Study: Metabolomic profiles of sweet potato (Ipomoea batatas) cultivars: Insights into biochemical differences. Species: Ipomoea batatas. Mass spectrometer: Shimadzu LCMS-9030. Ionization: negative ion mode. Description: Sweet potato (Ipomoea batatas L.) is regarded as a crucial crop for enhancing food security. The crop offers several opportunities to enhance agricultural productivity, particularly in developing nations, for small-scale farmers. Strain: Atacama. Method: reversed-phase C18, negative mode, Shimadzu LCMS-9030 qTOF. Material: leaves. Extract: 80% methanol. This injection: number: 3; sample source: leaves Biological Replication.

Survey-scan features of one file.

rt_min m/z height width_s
10.10 823.5923 1.7e3 13
10.15 974.5543 2.0e3 6
10.17 935.5757 3.5e3 7
10.23 585.3302 1.8e3 7
10.25 835.5274 3.4e3 31
10.29 836.5320 1.1e3 24
10.30 901.5079 1.5e3 26
10.34 795.4607 1.2e3 13
10.34 813.4666 1.9e3 13
10.35 794.5205 2.4e3 13
10.36 830.4745 4.2e3 14
10.36 816.5026 1.9e3 13
10.36 818.5099 1.5e3 12
10.37 812.4636 3.3e3 14
10.37 878.5031 1.1e3 12
10.37 894.5183 1.1e3 13
10.37 752.5192 2.1e3 12
10.37 846.4951 3.8e3 13
10.37 775.5345 1.8e3 12
10.37 814.6434 1.5e3 18
10.37 814.4673 1.0e3 12
10.38 811.4562 9.9e2 12
10.38 842.4953 1.2e3 12
10.39 776.5374 9.6e2 13
10.40 808.5363 2.2e3 12
10.40 852.6206 1.1e3 13
10.41 712.3750 1.1e3 2
10.41 860.6490 3.4e3 17
10.42 850.6198 2.0e3 16
10.43 861.6522 2.1e3 16
10.44 851.6231 1.1e3 21
10.44 795.5244 1.5e3 12
10.46 758.7285 1.2e3 3
10.47 752.4579 1.2e3 35
10.49 751.4548 2.7e3 40
10.53 818.5080 1.2e3 4
10.57 535.3864 1.1e3 31
10.63 819.5275 2.4e3 8
10.73 738.5095 3.8e3 19
10.79 739.5129 1.8e3 17
10.82 433.2366 1.1e3 20
10.90 383.3536 3.3e3 9
10.95 784.5598 2.3e3 8
10.96 785.5628 1.3e3 6
10.96 774.5309 1.2e3 9
10.97 687.4891 2.5e3 22
10.99 753.4696 2.0e3 23
11.01 819.5285 1.6e3 8
11.02 754.4729 9.7e2 19
11.03 694.4548 2.2e3 14
11.06 710.4864 1.4e3 13
11.06 984.6003 9.6e2 9
11.06 711.4965 1.3e3 15
11.09 983.5974 1.6e3 6
11.10 742.5495 1.3e3 8
11.11 709.4827 2.8e3 13
11.16 136.8916 1.6e3 11
11.18 145.9274 9.8e2 8
11.23 134.8943 3.4e3 17
11.31 174.9559 2.1e3 20
11.36 515.1203 1.1e3 16
11.38 510.9630 1.4e3 14
11.40 243.9870 1.9e3 11
11.41 168.8358 1.0e3 9
11.42 170.8330 1.4e3 15
11.43 172.8305 1.2e3 14
11.44 233.8610 9.7e2 7
11.47 219.8454 1.3e3 7
11.48 162.8389 2.9e3 9
11.48 160.8418 2.7e3 12
11.50 207.8367 2.2e3 13
11.52 205.8397 2.2e3 12
11.54 170.8706 1.8e3 28
11.54 201.8894 1.2e3 12
11.54 229.8744 1.2e3 8
11.55 157.8629 1.2e3 13
11.56 320.8864 1.6e3 23
11.56 125.8729 1.1e3 14
11.57 215.8685 2.5e3 16
11.57 326.9039 1.2e3 8
11.57 136.8626 1.1e3 12
11.57 211.9179 1.7e3 16
11.57 217.8656 1.8e3 15
11.58 188.9331 1.0e3 22
11.59 258.9160 2.2e3 32
11.59 225.8973 1.7e3 15
11.59 376.8508 1.2e3 18
11.60 135.9015 9.8e2 15
11.60 221.9467 3.6e3 23
11.60 420.8413 1.2e3 17
11.61 177.9567 1.2e3 14
11.61 318.7990 1.5e3 16
11.62 338.8649 2.6e3 19
11.62 297.8280 1.2e3 14
11.62 310.8624 1.0e3 25
11.63 316.8016 2.1e3 15
11.63 482.7903 1.5e3 12
11.63 408.7901 1.2e3 11
11.63 474.7744 9.7e2 6
11.64 484.8024 2.0e3 13
11.64 180.8993 3.0e3 26
11.64 322.8799 2.4e3 15
11.64 335.8625 1.8e3 15
11.64 334.8638 1.6e3 18
11.64 312.8519 1.4e3 18
11.64 406.8585 1.1e3 12
11.64 472.8343 1.6e3 18
11.65 476.7756 1.2e3 14
11.66 404.8471 1.9e3 18
11.66 337.8614 1.4e3 12
11.66 521.7746 1.4e3 19
11.66 172.8677 1.2e3 18
11.66 191.9310 1.1e3 18
11.67 470.8266 1.3e3 11
11.68 182.8967 1.1e3 18
11.68 410.8053 1.8e3 19
11.68 502.7624 1.0e3 21
11.68 342.8209 2.4e3 18
11.68 298.8349 2.0e3 14
11.68 136.9094 1.4e3 21
11.69 453.7870 2.1e3 17
11.69 498.7846 3.2e3 14
11.69 134.8649 2.5e3 34
11.69 554.7204 1.5e3 13
11.69 309.8631 1.1e3 10
11.70 352.8539 2.0e3 18
11.70 340.8356 1.9e3 19
11.70 306.8672 9.8e2 10
11.70 196.8874 2.3e3 27
11.72 424.8187 1.2e3 26
11.72 492.7717 1.3e3 16
11.73 414.7556 1.2e3 17
11.73 102.9483 1.3e3 24
11.74 424.7843 1.9e3 15
11.74 262.8585 1.2e3 16
11.74 231.9316 1.3e3 26
11.75 264.8745 1.2e3 27
11.76 386.8419 2.3e3 18
11.76 263.8658 9.9e2 13
11.76 132.8675 2.2e3 33
11.77 178.9775 1.2e3 21
11.78 338.8607 1.9e3 1
11.79 395.7809 1.0e3 6
11.80 126.8805 9.9e2 30
11.81 375.8438 1.5e3 30
11.85 309.8623 1.1e3 8
11.85 410.8096 1.1e3 2
11.87 338.8614 1.1e3 4
